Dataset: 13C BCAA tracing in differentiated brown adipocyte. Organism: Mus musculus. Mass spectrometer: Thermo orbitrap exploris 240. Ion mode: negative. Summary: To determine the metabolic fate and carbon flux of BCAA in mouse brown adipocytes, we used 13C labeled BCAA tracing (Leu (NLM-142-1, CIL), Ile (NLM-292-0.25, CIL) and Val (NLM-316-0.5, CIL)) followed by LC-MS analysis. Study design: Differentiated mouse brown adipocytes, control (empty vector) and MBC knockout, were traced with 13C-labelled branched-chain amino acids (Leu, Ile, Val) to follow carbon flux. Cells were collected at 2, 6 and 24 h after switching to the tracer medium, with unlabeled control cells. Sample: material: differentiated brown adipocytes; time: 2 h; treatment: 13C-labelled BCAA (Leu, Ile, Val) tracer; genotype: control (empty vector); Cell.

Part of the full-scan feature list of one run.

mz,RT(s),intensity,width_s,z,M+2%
355.0730,325,7.3e5,5,1,4
667.1909,325,3.0e5,3,1,-
431.0594,325,2.5e5,5,1,-
418.0689,325,1.7e5,5,1,-
415.0818,325,1.5e5,4,1,15
369.0679,325,1.3e5,4,-,-
92.0344,325,1.3e5,3,-,-
689.1738,325,9.9e4,3,1,-
371.0466,325,9.8e4,4,-,-
89.0226,325,8.1e4,6,-,-
171.0275,325,7.4e4,4,-,-
88.0040,326,1.6e5,16,-,-
437.0764,326,1.3e5,5,-,-
513.0628,326,1.0e5,4,1,-
434.1239,326,8.3e4,4,-,-
89.0266,326,8.3e4,3,-,-
89.0262,326,7.2e4,5,-,-
211.0015,327,1.2e5,4,-,-
278.0007,327,7.2e4,16,-,-
102.0197,328,1.7e5,7,-,-
219.9776,328,1.3e5,20,-,-
203.0232,329,2.1e5,39,-,-
174.9925,329,1.9e5,17,-,-
359.0143,329,1.0e5,10,1,-
143.9915,329,9.9e4,8,-,-
351.1016,331,2.8e5,3,-,-
373.0836,331,2.6e5,3,1,-
194.9059,331,1.8e5,8,-,-
449.0701,331,7.9e4,3,-,-
299.0064,332,3.0e5,9,1,-
211.0014,332,2.5e5,3,-,-
223.0200,332,1.3e5,8,-,-
381.0093,332,7.2e4,8,-,-
208.9850,333,5.2e5,3,-,-
143.0349,333,4.0e5,2,-,-
302.0730,333,2.8e5,6,-,-
363.9995,333,1.7e5,4,-,-
275.0541,333,1.3e5,3,-,-
181.9660,333,1.1e5,2,-,-
348.0217,333,9.0e4,2,-,-
369.1205,334,8.3e5,3,-,-
206.0104,334,7.6e5,4,-,-
308.1157,334,5.3e5,8,-,-
281.9967,334,4.2e5,8,-,-
476.1166,334,3.6e5,4,1,-
346.9896,334,3.3e5,6,-,-
119.9759,334,2.9e5,4,-,-
244.0674,334,2.5e5,4,-,-
116.9286,334,2.5e5,26,-,-
368.1240,334,2.3e5,3,-,-
266.0191,334,1.8e5,7,-,-
219.0454,334,1.7e5,3,-,-
331.0128,334,1.7e5,4,-,-
229.1347,334,1.6e5,4,1,-
309.1081,334,1.4e5,8,-,-
221.9845,334,1.3e5,7,-,-
334.0815,334,8.5e4,4,-,-
493.9863,334,7.9e4,4,-,-
521.0333,335,5.3e5,5,-,-
411.9834,335,2.9e5,5,-,-
531.1656,335,2.8e5,3,1,-
536.9973,335,1.2e5,5,-,-
153.0667,335,9.2e4,6,-,-
749.0809,336,1.1e6,3,1,30
874.0958,336,9.5e5,3,-,-
122.9758,336,4.9e5,4,-,-
137.9867,336,3.0e5,4,-,-
202.0736,336,2.7e5,6,-,-
193.0354,336,2.5e5,15,-,-
876.0924,336,2.5e5,3,-,-
771.0648,336,1.7e5,3,-,-
255.0723,336,1.1e5,10,-,-
194.0459,336,1.0e5,4,-,-
532.0817,336,8.6e4,4,-,-
79.9573,337,1.0e6,5,-,-
121.0880,337,9.2e5,3,-,-
125.0068,337,6.3e5,5,-,-
278.9814,337,4.4e5,5,1,-
125.0045,337,3.6e5,5,-,-
293.0491,337,3.4e5,12,-,-
286.0604,337,2.6e5,4,-,-
646.0491,337,2.3e5,4,-,-
191.0197,337,1.7e5,14,-,-
305.0701,337,1.5e5,4,-,-
537.0085,337,1.1e5,4,-,-
281.2487,337,7.9e4,19,-,-
364.0915,338,6.6e5,7,-,-
306.0865,338,5.2e5,6,1,-
286.9780,338,4.3e5,7,-,-
396.0059,338,2.2e5,5,-,-
492.1195,338,1.1e5,9,-,-
171.1027,338,1.0e5,32,-,-
185.0220,338,7.9e4,3,-,-
126.9051,338,7.1e4,34,-,-
327.0634,338,1.1e6,3,-,-
272.9998,338,2.7e5,4,-,-
199.9694,338,1.7e5,5,-,-
403.0489,338,1.6e5,3,-,-
427.1261,338,1.2e5,10,-,-
203.0853,338,1.2e5,13,-,-
441.1448,339,1.1e6,3,-,-
497.2043,339,1.1e6,3,-,-
105.0193,339,9.9e5,3,-,-
296.1352,339,9.7e5,4,-,-
300.1487,339,7.7e5,4,-,-
261.0551,339,5.0e5,13,1,-
315.0935,339,4.7e5,6,1,-
399.0960,339,4.3e5,3,-,-
323.0794,339,2.6e5,4,-,-
260.0711,339,2.2e5,3,-,-
119.0818,339,2.0e5,3,-,-
179.0383,339,2.0e5,9,-,-
343.0366,339,1.9e5,3,-,-
203.0742,339,1.9e5,15,-,-
217.0830,339,1.7e5,4,-,-
193.0255,339,1.6e5,3,-,-
225.0153,339,1.5e5,3,-,-
219.0654,339,1.3e5,4,-,-
409.0658,339,1.3e5,3,-,-
157.1233,339,1.2e5,47,-,-
326.1247,339,1.2e5,7,-,-
325.1750,339,1.1e5,3,-,-
203.0868,339,9.7e4,10,-,-
90.0334,339,8.7e4,3,-,-
165.0193,339,8.1e4,50,-,-
192.0303,339,8.0e4,3,-,-
217.0764,339,7.9e4,4,-,-
149.0455,340,1.1e6,3,-,-
326.1095,340,7.9e5,5,1,58
316.1304,340,6.2e5,3,-,-
203.0915,340,5.7e5,5,-,-
279.0777,340,4.9e5,5,-,-
285.0829,340,4.3e5,5,-,-
338.0561,340,4.0e5,5,1,-
147.0492,340,3.3e5,5,-,-
405.1043,340,3.0e5,3,-,-
278.0437,340,3.0e5,4,-,-
263.1002,340,2.9e5,5,-,-
442.1329,340,2.9e5,5,-,-
344.0720,340,2.7e5,5,-,-
148.0526,340,2.6e5,5,-,-
375.1405,340,2.3e5,4,-,-
122.0855,340,2.1e5,3,-,-
123.0927,340,1.9e5,4,-,-
300.0929,340,1.8e5,9,-,-
420.1508,340,1.7e5,3,-,-
321.1305,340,1.5e5,8,-,-
258.9823,340,1.4e5,16,-,-
361.1266,340,1.4e5,5,-,-
260.9803,340,1.3e5,18,-,-
458.1069,340,1.2e5,5,-,-
195.0775,340,1.1e5,3,-,-
242.0436,340,1.1e5,9,-,-
442.1205,340,1.1e5,7,-,-
404.0809,340,1.0e5,8,-,-
74.0247,340,1.0e5,51,-,-
310.1144,340,9.7e4,13,-,-
190.0180,340,9.5e4,7,-,-
382.1115,340,9.0e4,6,-,-
284.0518,340,8.8e4,6,-,-
212.8348,340,8.2e4,3,-,-
293.0688,340,7.6e4,12,-,-
103.0288,340,7.2e4,14,-,-
76.0395,341,9.6e5,9,-,-
73.0295,341,6.2e5,13,-,-
376.1245,341,5.3e5,8,1,-
193.0717,341,3.0e5,5,-,-
437.1235,341,2.6e5,4,-,-
211.0394,341,2.2e5,3,-,-
420.0589,341,1.8e5,5,-,-
153.0670,341,1.7e5,10,-,-
202.0869,341,1.3e5,15,-,-
322.0787,341,1.3e5,6,-,-
316.1710,341,1.1e5,13,-,-
360.0465,341,1.0e5,6,-,-
179.0645,341,9.7e4,10,-,-
334.1339,341,8.5e4,14,-,-
126.0309,341,8.3e4,15,-,-
75.0362,342,9.7e5,10,-,-
370.0810,342,1.6e5,13,-,-
463.0929,342,1.5e5,7,-,-
202.0887,342,7.4e4,12,-,-
314.9803,342,7.4e4,10,-,-
171.0662,343,6.9e5,3,1,-
483.1733,343,4.2e5,5,1,-
259.1200,343,3.4e5,5,-,-
373.1347,343,2.8e5,5,-,-
337.0545,343,2.3e5,8,-,-
371.0639,343,2.2e5,5,-,-
340.0702,343,1.3e5,8,-,-
303.1100,343,1.1e5,5,-,-
243.0489,343,1.0e5,14,-,-
220.9960,343,7.4e4,8,-,-
72.9931,344,1.0e6,7,-,-
469.1246,344,6.9e5,5,1,-
333.1306,344,4.5e5,13,-,-
155.0115,344,4.4e5,5,-,-
283.0292,344,2.9e5,9,-,-
214.0293,344,1.7e5,5,-,-
311.0433,344,1.4e5,3,-,-
